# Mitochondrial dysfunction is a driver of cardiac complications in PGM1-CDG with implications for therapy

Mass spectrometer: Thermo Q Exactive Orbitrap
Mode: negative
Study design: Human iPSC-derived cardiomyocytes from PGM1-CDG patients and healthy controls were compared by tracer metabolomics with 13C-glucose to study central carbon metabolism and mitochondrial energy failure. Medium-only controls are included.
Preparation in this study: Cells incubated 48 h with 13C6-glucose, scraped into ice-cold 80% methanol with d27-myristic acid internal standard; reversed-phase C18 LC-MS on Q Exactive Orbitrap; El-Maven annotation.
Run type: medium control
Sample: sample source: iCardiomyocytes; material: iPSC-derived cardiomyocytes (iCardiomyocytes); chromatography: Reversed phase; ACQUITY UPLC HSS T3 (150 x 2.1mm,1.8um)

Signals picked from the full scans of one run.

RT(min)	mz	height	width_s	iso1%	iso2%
34.64	591.025	5.5e5	12	-	-
34.64	579.064	3.9e5	12	-	-
34.65	455.013	1.9e6	16	-	-
34.65	485.024	1.8e6	13	16	-
34.65	567.028	1.6e6	12	19	-
34.65	415.057	9.7e5	13	18	-
34.65	497.061	6.6e5	12	-	-
34.65	441.034	5.2e5	12	-	-
34.65	212.071	5.0e5	6	-	-
34.65	389.029	3.9e5	17	-	-
34.66	291.007	4.6e6	9	-	-
34.66	551.032	3.8e6	14	17	-
34.66	373.010	3.3e6	18	11	-
34.66	470.033	1.2e6	14	21	-
34.68	633.035	2.0e6	13	-	-
34.69	87.045	1.0e7	2	-	-
34.69	127.001	8.3e6	3	-	-
34.69	127.997	3.9e5	26	-	-
34.70	143.021	1.5e6	27	-	-
34.71	469.029	9.5e6	16	-	-
34.71	291.007	4.6e6	5	10	2
34.71	715.038	1.2e6	13	-	-
34.71	619.020	6.3e5	14	-	-
34.71	797.039	5.8e5	11	-	-
34.71	813.034	4.7e5	13	-	-
34.71	634.039	4.2e5	13	-	-
34.71	701.022	4.1e5	15	-	-
34.72	307.026	5.8e5	17	11	-
34.80	142.020	6.6e6	8	-	-
34.83	130.944	8.6e6	13	-	-
34.88	116.929	3.9e6	16	-	-
34.89	320.996	4.9e5	15	-	-
34.90	119.035	2.9e6	15	-	-
34.95	447.035	6.6e5	11	-	-
34.95	299.005	4.4e5	5	-	-
34.96	365.031	1.2e6	12	12	15
34.97	119.035	2.6e6	2	-	-
34.97	236.971	2.0e6	8	-	-
34.98	399.979	6.6e5	67	-	-
34.99	283.028	3.1e6	14	11	14
34.99	269.013	4.2e5	15	14	-
35.01	481.983	5.1e5	30	-	-
35.02	201.025	1.2e7	18	7	14
35.02	202.026	1.5e6	17	-	-
35.02	187.010	7.9e5	16	13	-
35.02	398.981	5.7e5	58	8	39
35.03	141.020	4.7e5	6	-	-
35.04	428.000	3.9e5	18	-	-
35.06	116.929	3.5e6	5	-	-
35.07	156.991	1.6e6	41	-	-
35.10	115.921	1.2e7	5	-	-
35.12	345.996	5.7e5	28	-	-
35.12	381.009	5.6e5	22	-	-
35.12	396.981	3.8e5	26	-	-
35.13	234.976	1.3e7	9	-	-
35.16	303.986	6.3e5	28	-	-
35.18	115.921	9.8e6	5	-	-
35.19	235.999	2.4e6	24	-	-
35.20	314.978	2.0e6	28	-	-
35.20	189.980	5.5e5	35	-	-
35.20	331.980	4.2e5	29	-	-
35.21	299.005	2.3e6	31	9	-
35.21	189.957	4.1e5	26	-	-
35.24	263.993	8.0e6	27	7	2
35.24	221.983	4.8e6	26	5	-
35.24	103.920	5.8e5	26	-	-
35.24	261.998	4.9e5	26	-	-
35.24	189.008	4.2e5	31	-	-
35.24	289.970	3.6e5	32	-	-
35.25	291.988	2.1e6	25	7	-
35.25	233.979	1.4e6	28	-	-
35.25	202.987	1.3e6	36	-	-
35.25	218.960	1.1e6	26	-	-
35.25	231.978	9.4e5	26	-	-
35.25	233.976	4.2e5	28	-	-
35.27	220.996	4.1e5	33	-	-
35.28	207.967	2.9e6	27	-	-
35.28	230.980	1.3e6	28	-	-
35.28	218.006	1.2e6	34	-	-
35.28	201.958	5.8e5	35	-	-
35.28	247.983	3.7e5	25	-	-
35.28	239.949	3.6e5	22	-	-
35.29	249.978	5.6e6	27	7	-
35.29	390.964	5.2e5	22	-	-
35.30	366.916	3.7e5	23	-	-
35.33	87.045	6.2e6	4	-	-
35.36	235.963	7.2e5	25	-	-
35.37	393.962	7.7e5	52	-	-
35.37	392.964	4.8e5	44	-	-
35.38	116.929	3.7e6	19	-	-
35.38	119.035	3.2e6	21	-	-
35.42	87.045	6.3e6	6	-	-
35.47	158.939	5.5e6	50	2	-
35.48	119.035	2.6e6	8	-	-
35.49	254.371	1.4e6	5	-	-
35.55	87.045	5.8e6	6	-	-
35.56	119.035	2.6e6	4	-	-
35.56	254.371	1.3e6	8	-	-
35.60	87.045	5.3e6	10	-	-
35.60	130.944	4.1e6	7	-	-
35.63	87.045	5.1e6	3	-	-
35.63	119.035	2.8e6	7	-	-
35.68	116.929	4.4e6	20	-	-
35.69	130.944	4.3e6	5	-	-
35.75	130.944	4.7e6	4	-	-
35.75	119.035	2.8e6	9	-	-
35.76	87.045	5.2e6	5	-	-
35.77	115.921	1.1e7	23	-	-
35.77	116.929	4.5e6	9	-	-
35.82	130.944	4.3e6	4	-	-
35.83	87.045	4.9e6	4	-	-
35.88	130.944	4.4e6	4	-	-
35.89	116.929	4.3e6	2	-	-
35.90	87.045	4.6e6	5	-	-
35.94	116.929	5.1e6	4	-	-
35.96	208.950	1.6e6	48	-	-
35.97	115.921	1.1e7	4	-	-
35.97	116.929	5.2e6	6	-	-
36.06	87.045	4.6e6	9	-	-
36.06	130.944	4.1e6	8	-	-
36.06	119.035	3.0e6	14	-	-
36.08	235.979	6.5e5	2	-	-
36.10	119.035	2.7e6	5	-	-
36.11	87.045	4.4e6	3	-	-
36.15	130.944	4.1e6	3	-	-
36.26	116.929	5.8e6	8	-	-
36.26	87.045	4.2e6	4	-	-
36.26	130.944	3.7e6	9	-	-
36.29	115.921	8.4e6	4	-	-
36.29	119.035	3.1e6	12	-	-
36.36	87.045	3.7e6	2	-	-
36.40	254.371	8.3e5	10	-	-
36.45	130.944	3.6e6	2	-	-
36.48	116.929	5.9e6	4	-	-
36.48	130.944	3.7e6	6	-	-
36.57	119.035	2.7e6	12	-	-
36.57	235.978	6.0e5	2	-	-
36.58	254.371	8.3e5	9	-	-
36.67	116.929	6.9e6	3	-	-
36.67	130.944	3.8e6	11	-	-
36.67	158.939	2.7e6	20	-	-
36.68	119.035	3.4e6	17	-	-
36.70	235.979	6.3e5	2	-	-
36.71	116.929	6.4e6	6	-	-
36.86	116.929	6.1e6	7	-	-
